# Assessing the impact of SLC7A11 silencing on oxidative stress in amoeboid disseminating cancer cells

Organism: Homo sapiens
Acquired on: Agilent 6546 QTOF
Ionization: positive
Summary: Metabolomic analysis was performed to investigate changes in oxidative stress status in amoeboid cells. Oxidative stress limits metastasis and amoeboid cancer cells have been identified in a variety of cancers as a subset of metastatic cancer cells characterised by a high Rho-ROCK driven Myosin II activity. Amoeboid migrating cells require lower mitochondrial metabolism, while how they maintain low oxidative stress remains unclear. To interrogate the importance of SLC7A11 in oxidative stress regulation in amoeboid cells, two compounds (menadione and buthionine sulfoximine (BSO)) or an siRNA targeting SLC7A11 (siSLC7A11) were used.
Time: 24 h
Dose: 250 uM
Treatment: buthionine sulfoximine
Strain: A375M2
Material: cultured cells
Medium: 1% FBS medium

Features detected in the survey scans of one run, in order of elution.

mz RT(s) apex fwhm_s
198.940 638 1.9e4 131
130.086 638 1.8e4 7
180.929 638 1.7e4 128
393.208 638 1.6e4 9
1067.577 638 1.4e4 7
376.892 638 1.3e4 127
697.358 638 1.1e4 6
542.805 638 1.0e4 12
264.898 638 7.9e3 35
226.055 638 7.5e3 7
1068.578 638 7.4e3 11
1141.645 638 7.2e3 10
553.269 638 6.9e3 6
372.870 638 6.6e3 87
1065.526 638 6.4e3 11
1150.497 638 5.8e3 11
1140.635 638 5.8e3 6
1065.394 638 5.8e3 7
472.791 638 5.2e3 27
462.841 638 4.4e3 104
671.343 638 4.2e3 4
358.880 638 4.2e3 8
428.827 639 1.7e4 127
456.826 639 1.2e4 49
801.385 639 1.1e4 4
450.809 639 1.1e4 36
258.881 639 1.1e4 33
282.892 639 8.1e3 79
396.884 639 7.3e3 17
448.224 639 6.5e3 4
352.933 639 5.9e3 23
1073.802 639 5.9e3 9
999.007 639 5.3e3 9
648.752 639 5.1e3 59
1006.816 639 5.1e3 22
465.228 639 5.0e3 4
371.990 639 5.0e3 8
1006.881 639 4.7e3 10
1150.578 639 4.3e3 10
416.835 639 4.2e3 29
434.843 640 2.3e4 45
374.903 640 1.1e4 97
304.886 640 1.1e4 47
626.770 640 8.6e3 20
414.839 640 7.3e3 96
1073.865 640 5.0e3 8
1163.286 640 4.9e3 7
1006.938 640 4.6e3 14
670.736 640 4.2e3 65
214.927 641 1.6e4 68
218.889 641 9.6e3 73
320.851 641 6.6e3 30
1007.068 641 5.7e3 6
1073.871 641 5.1e3 13
546.795 641 4.5e3 7
740.460 642 2.0e4 6
1111.601 642 1.3e4 7
575.282 642 1.1e4 7
478.807 642 5.6e3 32
1074.204 642 4.6e3 15
237.109 642 4.2e3 4
373.212 643 1.4e4 6
556.304 643 8.1e3 6
562.340 643 6.1e3 4
808.748 643 4.1e3 65
415.222 644 1.7e4 5
423.736 644 1.6e4 4
824.481 644 1.1e4 4
771.422 644 5.8e3 4
133.085 644 4.1e3 7
1155.628 645 1.2e4 6
239.966 645 1.2e4 126
374.915 645 6.5e3 82
597.296 646 1.3e4 6
578.318 646 1.1e4 6
430.263 646 1.0e4 4
623.302 646 7.7e3 5
574.287 646 4.5e3 6
999.130 646 4.2e3 12
584.353 647 7.5e3 7
395.225 648 1.5e4 5
784.486 648 9.7e3 5
403.738 648 8.2e3 5
645.311 648 7.1e3 7
922.002 648 5.2e3 45
616.827 648 5.2e3 6
437.234 649 1.9e4 12
445.748 649 1.8e4 5
619.309 649 1.3e4 6
600.330 649 1.1e4 6
1199.656 649 1.1e4 8
415.212 649 7.7e3 7
868.506 649 5.9e3 4
1006.681 649 5.5e3 7
653.871 649 4.8e3 7
606.366 650 7.7e3 7
596.298 650 5.3e3 10
202.179 651 4.9e3 103
628.380 652 1.0e4 6
622.343 652 9.5e3 8
667.328 652 5.6e3 11
184.041 652 5.3e3 11
236.909 652 4.8e3 8
833.467 653 2.0e4 5
641.322 653 1.2e4 7
425.751 653 1.1e4 5
1243.679 653 1.1e4 6
429.887 653 1.0e4 8
417.237 653 9.1e3 5
572.858 653 4.5e3 47
355.061 654 1.9e4 6
467.761 654 1.4e4 6
917.488 654 1.3e4 6
416.084 654 1.0e4 14
912.530 654 5.3e3 5
444.562 655 1.8e4 7
644.859 655 1.0e4 7
644.355 655 7.3e3 8
426.213 655 5.6e3 6
618.311 655 5.6e3 8
786.764 655 4.2e3 59
230.047 656 2.2e4 13
127.058 656 1.3e4 8
374.119 656 1.3e4 13
474.288 656 1.0e4 5
650.392 656 1.0e4 7
663.334 656 9.5e3 9
1287.706 656 9.3e3 7
291.094 656 8.0e3 5
586.031 656 7.3e3 15
410.069 656 7.2e3 14
608.009 656 5.6e3 11
158.026 656 5.2e3 13
301.112 657 2.3e4 5
348.236 657 1.9e4 6
471.058 657 1.5e4 5
127.086 657 1.5e4 5
113.070 657 1.4e4 5
126.062 657 1.3e4 9
229.154 657 7.8e3 5
295.095 657 7.2e3 5
166.047 657 6.7e3 7
493.039 657 6.5e3 4
689.339 657 6.3e3 9
112.112 657 5.5e3 5
655.878 657 5.5e3 6
719.906 657 5.5e3 8
143.081 657 4.5e3 5
204.038 657 4.4e3 25
533.305 657 4.3e3 4
675.885 658 1.3e4 11
489.775 658 1.2e4 5
447.764 658 1.0e4 5
877.493 658 8.3e3 5
961.513 658 7.2e3 6
439.250 658 5.7e3 5
572.857 658 5.1e3 74
608.014 658 4.2e3 6
672.405 659 1.0e4 7
685.348 659 1.0e4 6
1331.730 659 6.3e3 12
1331.743 659 5.2e3 8
711.354 659 4.2e3 11
126.127 660 9.9e3 74
459.905 660 9.2e3 9
666.370 660 7.6e3 6
451.910 660 4.8e3 7
285.129 661 2.3e4 5
1375.756 661 4.2e3 8
514.265 662 1.4e4 5
701.490 662 1.2e4 5
707.361 662 8.3e3 7
511.786 662 7.5e3 4
694.418 662 6.9e3 6
501.610 662 6.8e3 8
396.100 662 5.9e3 12
466.586 662 5.8e3 8
688.378 662 5.2e3 9
921.522 662 5.1e3 4
662.336 662 4.6e3 12
472.256 663 2.0e4 5
196.916 663 9.2e3 20
416.225 664 1.3e4 5
153.102 664 9.4e3 5
283.310 664 5.6e3 10
523.269 665 2.0e4 5
486.936 665 1.1e4 5
716.431 665 8.1e3 6
518.315 665 7.4e3 4
729.373 665 7.3e3 7
846.695 665 5.0e3 91
235.093 665 4.2e3 4
481.594 665 4.1e3 10
296.159 666 1.4e4 10
323.120 666 5.0e3 4
266.926 666 4.3e3 35
318.141 667 1.1e4 5
494.267 667 8.8e3 4
536.277 667 7.2e3 4
751.384 667 5.7e3 12
